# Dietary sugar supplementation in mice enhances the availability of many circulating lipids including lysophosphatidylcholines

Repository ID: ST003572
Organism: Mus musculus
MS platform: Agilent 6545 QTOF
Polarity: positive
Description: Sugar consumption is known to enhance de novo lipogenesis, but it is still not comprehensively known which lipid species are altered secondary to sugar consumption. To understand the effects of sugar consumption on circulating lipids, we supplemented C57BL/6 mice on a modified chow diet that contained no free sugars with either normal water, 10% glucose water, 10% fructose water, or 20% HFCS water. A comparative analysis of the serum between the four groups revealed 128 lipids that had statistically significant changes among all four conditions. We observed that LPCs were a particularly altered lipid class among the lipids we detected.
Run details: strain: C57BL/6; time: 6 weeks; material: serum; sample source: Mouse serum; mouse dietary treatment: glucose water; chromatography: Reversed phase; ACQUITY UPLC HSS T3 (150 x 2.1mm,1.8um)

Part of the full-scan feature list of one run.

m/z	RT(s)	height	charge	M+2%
499.3	140	8.7e2	-	-
704.9	140	5.0e2	-	-
996.6	140	4.3e2	-	-
725.0	140	3.8e2	-	-
498.8	140	1.3e3	-	-
320.2	140	5.1e2	-	-
272.3	141	1.2e3	-	-
725.5	141	3.6e2	-	-
483.6	142	4.4e2	-	-
1496.6	142	4.0e2	-	-
256.3	142	2.9e2	-	-
165.2	142	2.7e2	-	-
302.2	143	1.6e3	-	-
267.2	143	7.2e2	-	-
254.3	143	5.5e2	-	-
335.2	143	4.1e2	-	-
285.2	143	6.5e2	-	-
588.8	143	3.7e2	-	-
258.3	143	3.3e2	-	-
272.3	144	1.2e3	1	-
848.5	144	3.1e2	-	-
390.9	146	3.6e2	-	-
1518.6	146	2.8e2	-	-
256.3	147	5.6e2	-	-
572.4	147	4.1e2	-	-
716.4	147	3.1e2	-	-
331.1	147	9.8e2	-	-
410.2	147	4.5e2	-	-
370.2	147	4.1e2	-	-
489.3	148	8.4e2	-	-
291.2	148	3.3e2	-	-
313.2	148	2.9e2	-	-
616.5	148	1.4e3	1	-
748.8	148	1.2e3	-	-
379.2	149	1.7e3	-	-
431.2	149	9.6e2	-	-
764.8	149	3.3e2	-	-
321.3	149	1.4e3	-	-
313.2	149	1.2e3	-	-
542.4	149	9.7e2	-	-
760.5	149	3.6e2	-	-
1452.7	149	3.2e2	-	-
412.9	149	3.0e2	-	-
455.4	151	4.3e2	-	-
380.2	151	4.0e2	-	-
470.3	151	3.0e2	-	-
394.8	151	7.5e2	-	-
444.3	151	4.0e2	-	-
456.3	152	1.3e3	-	-
786.5	152	6.8e2	-	-
394.3	152	6.4e2	-	-
386.2	152	4.8e2	-	-
393.8	153	9.8e2	-	-
369.2	153	1.2e3	-	-
269.2	153	3.1e2	-	-
279.2	154	6.5e2	-	-
457.3	154	5.3e2	-	-
251.2	155	8.2e2	-	-
256.3	155	3.5e2	-	-
788.5	155	3.2e2	-	-
804.5	155	2.8e2	-	-
1122.7	155	8.1e2	-	-
297.2	156	8.5e2	1	-
323.1	156	4.7e2	-	-
251.1	156	6.0e2	-	-
405.1	156	3.7e2	-	-
295.2	157	8.4e2	-	-
334.3	157	5.8e2	-	-
305.3	157	7.3e2	-	-
672.4	157	3.0e2	-	-
396.9	158	1.7e3	-	-
487.4	158	8.2e2	-	-
473.4	158	4.1e2	-	-
588.8	159	3.2e2	-	-
1452.7	159	2.9e2	-	-
242.9	159	5.5e2	-	-
382.3	159	3.3e2	-	-
212.2	159	2.8e2	-	-
488.4	159	2.7e2	-	-
924.8	160	1.0e3	-	-
335.2	160	3.7e2	-	-
414.3	161	5.9e2	-	-
219.1	161	5.4e2	-	-
412.9	162	5.6e2	-	-
515.4	164	3.2e2	-	-
674.5	164	7.5e2	-	-
249.1	164	3.4e2	-	-
600.4	165	6.7e2	-	-
281.2	165	5.2e2	-	-
1474.7	165	4.7e2	-	-
528.9	165	7.8e2	-	-
390.9	165	3.7e2	-	-
447.2	165	3.3e2	-	-
214.9	165	3.2e2	-	-
1298.7	166	6.2e2	-	-
848.5	166	4.0e2	-	-
675.5	166	2.8e2	-	-
282.3	167	5.4e2	-	-
313.1	168	7.5e2	-	-
471.3	168	6.0e2	-	-
413.2	168	4.5e2	-	-
804.5	168	3.6e2	-	-
299.2	168	3.8e2	-	-
386.2	169	6.0e2	-	-
1342.7	169	3.1e2	-	-
251.1	171	9.4e2	-	-
323.1	171	7.9e2	1	-
410.2	171	5.0e2	-	-
764.8	172	2.8e2	-	-
1144.7	172	5.5e2	-	-
716.4	173	2.9e2	-	-
286.3	174	3.4e2	-	-
1276.7	174	5.4e2	-	-
302.3	175	7.6e2	-	-
592.3	177	4.2e2	-	-
522.2	177	3.4e2	-	-
278.2	179	9.2e2	-	-
631.4	179	4.7e2	-	-
449.1	180	5.0e2	-	-
468.3	182	5.0e2	-	-
625.4	182	3.7e2	-	-
1452.7	182	2.8e2	-	-
566.3	182	8.6e2	-	-
732.5	183	4.3e2	-	-
487.4	183	8.6e2	1	-
609.4	183	5.2e2	-	-
285.2	183	3.3e2	-	-
515.4	184	8.5e2	1	-
587.4	184	5.7e2	-	-
658.5	185	4.4e2	-	-
587.9	185	3.3e2	-	-
565.9	185	4.1e2	-	-
277.2	186	4.4e2	-	-
603.4	186	4.0e2	-	-
334.2	187	1.6e3	-	-
264.2	187	1.4e3	-	-
515.4	187	8.7e2	-	-
246.2	187	3.4e2	-	-
566.8	187	2.9e2	-	-
486.3	187	9.1e2	-	-
219.2	187	7.5e2	-	-
581.4	187	5.6e2	-	-
603.4	187	3.9e2	-	-
245.2	188	1.4e3	-	-
565.4	188	6.5e2	-	-
399.2	189	8.2e2	-	-
537.4	189	5.7e2	-	-
500.3	189	7.8e2	-	-
902.8	189	6.6e2	-	-
336.2	189	4.7e2	-	-
1078.8	190	5.3e2	-	-
521.8	190	4.5e2	-	-
1024.6	190	3.5e2	-	-
748.8	190	1.2e3	-	-
559.4	190	6.2e2	-	-
640.9	190	4.3e2	-	-
537.9	190	4.1e2	-	-
372.3	191	9.2e2	-	-
499.3	191	5.6e2	-	-
371.3	192	7.8e2	-	-
640.4	192	6.7e2	-	-
521.3	192	5.6e2	-	-
543.8	192	3.9e2	-	-
390.9	192	3.6e2	-	-
268.3	192	3.6e2	-	-
412.9	192	3.3e2	-	-
499.8	193	4.2e2	-	-
251.2	193	3.7e2	-	-
716.4	193	3.1e2	-	-
1254.7	193	2.8e2	-	-
529.4	193	2.7e2	-	-
331.2	194	6.5e2	-	-
936.6	194	6.5e2	-	-
980.6	194	4.1e2	1	-
493.4	195	7.4e2	-	-
567.4	196	5.8e2	-	-
924.8	197	7.6e2	-	-
477.3	197	4.3e2	-	-
464.3	197	3.2e2	-	-
214.9	198	3.2e2	-	-
1100.8	199	7.9e2	-	-
880.6	199	3.6e2	-	-
937.6	199	3.6e2	-	-
848.5	199	9.7e2	-	-
893.5	199	5.0e2	-	-
256.3	200	6.8e2	-	-
528.4	200	2.8e2	-	-
672.4	200	2.7e2	-	-
748.8	200	1.0e3	-	-
924.8	200	8.6e2	-	-
471.3	200	5.1e2	-	-
535.3	200	3.3e2	-	-
892.5	201	7.2e2	-	-
242.9	201	4.7e2	-	-
849.5	201	4.5e2	-	-
566.8	201	3.3e2	-	-
449.3	201	4.6e2	-	-
258.3	203	5.5e2	-	-
588.8	203	3.5e2	-	-
726.8	203	1.2e3	-	-
836.6	203	5.5e2	-	-
287.3	203	4.0e2	-	-
804.5	204	9.4e2	1	-
286.3	205	1.8e3	-	-
1496.6	205	4.1e2	-	-
1320.7	205	5.1e2	-	-
748.8	206	1.2e3	-	-
284.3	207	9.5e2	-	-
760.5	207	8.7e2	-	-
924.8	207	8.8e2	-	-
749.5	207	4.0e2	-	-
399.3	208	5.8e2	-	-
1452.7	208	2.9e2	-	-
572.9	209	1.7e3	-	-
748.5	209	8.1e2	-	-
535.3	210	7.6e2	-	-
300.3	210	5.3e2	-	-
761.5	210	4.9e2	-	-
456.3	210	4.5e2	-	-
386.2	210	4.2e2	-	-
535.8	210	3.5e2	-	-
470.3	211	3.8e2	-	-
790.6	211	2.9e2	-	-
1342.7	211	3.0e2	-	-
200.2	212	3.6e2	-	-
313.1	212	3.7e2	-	-
716.4	213	7.0e2	1	-
616.8	213	4.1e2	-	-
704.5	214	1.1e3	-	-
673.4	215	3.3e2	-	-
412.9	216	3.8e2	-	-
672.4	217	5.6e2	-	-
253.2	217	5.9e2	-	-
315.3	218	8.1e2	-	-
526.3	219	6.5e2	-	-
628.4	219	4.6e2	-	-
296.3	219	8.9e2	-	-
512.3	219	5.4e2	-	-
660.5	220	1.3e3	1	-
301.2	220	4.3e2	-	-
515.4	221	1.3e3	1	-
442.4	221	7.3e2	-	-
766.3	221	5.6e2	-	-
590.3	222	1.1e3	1	-
304.2	222	6.3e2	-	-
620.4	222	4.3e2	-	-
1474.7	222	2.7e2	-	-
300.3	222	3.3e2	-	-
284.3	223	5.7e2	-	-
226.3	223	4.4e2	-	-
255.2	223	2.7e2	-	-
268.3	223	1.2e3	-	-
542.3	224	3.4e2	-	-
501.4	225	1.0e3	-	-
1496.6	225	2.9e2	-	-
332.3	227	1.3e3	1	-
576.4	227	3.8e2	-	-
1474.7	227	3.3e2	-	-
793.1	227	3.3e2	-	-
792.1	228	6.5e2	-	-
529.4	229	1.3e3	-	-
448.3	229	5.0e2	-	-
804.5	229	3.9e2	-	-
363.3	229	3.7e2	-	-
760.5	229	3.6e2	-	-
814.1	230	8.1e2	1	-
777.3	230	4.8e2	-	-
532.4	230	4.5e2	-	-
502.4	230	3.1e2	-	-
614.2	230	1.0e3	1	-
750.3	230	5.2e2	-	-
502.4	230	5.0e2	-	-
511.4	230	2.8e2	-	-
362.3	231	1.3e3	-	-
527.3	231	1.2e3	-	-
763.3	231	9.6e2	1	-
676.2	231	3.2e2	-	-
530.4	232	3.9e2	-	-
749.3	232	1.1e3	-	-
175.1	232	7.0e2	-	-
892.5	232	2.8e2	-	-
265.3	233	6.7e2	-	-
742.3	234	7.1e2	-	-
655.3	234	1.1e3	-	-
617.4	234	1.1e3	-	-
566.3	235	1.6e3	1	-
242.9	235	3.3e2	-	-
467.4	235	6.4e2	-	-
554.3	235	4.2e2	-	-
619.4	235	3.9e2	-	-
390.9	235	3.7e2	-	-
618.4	236	3.1e2	-	-
424.3	236	7.2e2	-	-
488.4	236	4.6e2	-	-
656.3	237	4.8e2	-	-
486.4	237	3.2e2	-	-
742.4	239	5.4e2	-	-
482.3	240	8.4e2	-	-
423.3	241	1.0e3	-	-
258.3	241	7.9e2	-	-
562.4	241	7.2e2	-	-
441.4	241	1.4e3	-	-
543.3	241	7.1e2	-	-
380.3	241	4.6e2	-	-
444.3	243	2.9e2	-	-
718.3	243	9.4e2	1	-
502.3	243	5.5e2	-	-
848.5	243	3.6e2	-	-
716.4	244	3.3e2	-	-
283.3	244	3.0e2	-	-
379.3	245	1.5e3	-	-
258.3	245	8.3e2	-	-
503.3	246	8.3e2	-	-
401.3	246	4.9e2	-	-
476.1	246	4.3e2	-	-
524.4	248	3.8e2	-	-
474.1	248	6.8e2	-	-
352.3	249	1.8e3	1	-
336.3	249	5.1e2	-	-
850.5	249	3.8e2	-	-
422.4	249	4.7e2	-	-
357.3	249	3.2e2	-	-
892.5	250	3.4e2	-	-
303.2	250	4.7e2	-	-
588.8	252	3.1e2	-	-
480.3	253	3.8e2	-	-
479.3	253	3.6e2	-	-
308.3	254	4.1e2	-	-
412.9	254	3.6e2	-	-
704.9	254	3.6e2	-	-
214.9	255	3.4e2	-	-
898.6	255	3.3e2	-	-
854.6	255	4.7e2	-	-
716.4	255	4.7e2	-	-
298.3	255	4.5e2	-	-
478.3	256	1.2e3	-	-
547.4	257	1.2e3	-	-
247.2	257	3.8e2	-	-
184.1	258	3.2e2	-	-
548.4	260	3.6e2	-	-
257.3	261	2.9e2	-	-
284.3	262	8.3e2	-	-
810.6	262	5.8e2	1	-
390.9	262	3.6e2	-	-
543.4	262	3.1e2	-	-
760.5	265	3.5e2	-	-
456.2	265	3.4e2	-	-
501.4	265	4.4e2	-	-
704.9	265	3.1e2	-	-
529.4	266	9.8e2	-	-
1320.7	266	4.3e2	-	-
431.2	266	3.9e2	-	-
302.3	266	3.7e2	-	-
515.4	266	9.3e2	-	-
508.3	266	6.5e2	-	-
543.4	266	4.1e2	-	-
327.1	266	3.9e2	-	-
766.5	268	8.5e2	-	-
331.3	268	4.4e2	-	-
530.4	268	4.2e2	-	-
528.4	268	3.4e2	-	-
516.4	268	3.0e2	-	-
617.4	269	3.6e2	-	-
588.8	269	3.1e2	-	-
326.4	270	1.7e3	1	-
354.3	270	1.4e3	1	-
473.5	270	5.2e2	-	-
543.4	270	4.2e2	-	-
767.5	270	3.7e2	-	-
330.3	271	1.6e3	-	-
394.3	271	1.1e3	1	-
390.9	271	2.7e2	-	-
416.4	272	5.7e2	-	-
1166.7	272	3.2e2	-	-
704.9	272	3.1e2	-	-
459.5	272	1.3e3	1	-
337.3	272	4.4e2	-	-
688.5	273	6.5e2	-	-
716.4	273	3.4e2	-	-
892.5	273	3.5e2	-	-
722.5	274	1.2e3	1	-
1342.7	274	2.7e2	-	-
644.5	274	1.1e3	1	-
290.2	274	5.9e2	-	-
518.3	274	4.8e2	-	-
265.3	274	4.8e2	-	-
573.4	274	4.4e2	-	-
286.3	274	3.7e2	-	-
595.9	274	3.1e2	-	-
638.8	275	3.6e2	-	-
573.9	275	3.5e2	-	-
287.2	276	3.4e2	-	-
678.5	276	1.5e3	-	-
283.3	276	6.5e2	-	-
370.2	276	5.1e2	-	-
595.4	276	4.1e2	-	-
250.1	277	5.4e2	-	-
990.7	277	3.0e2	-	-
601.5	278	5.1e2	-	-
534.3	279	5.3e2	-	-
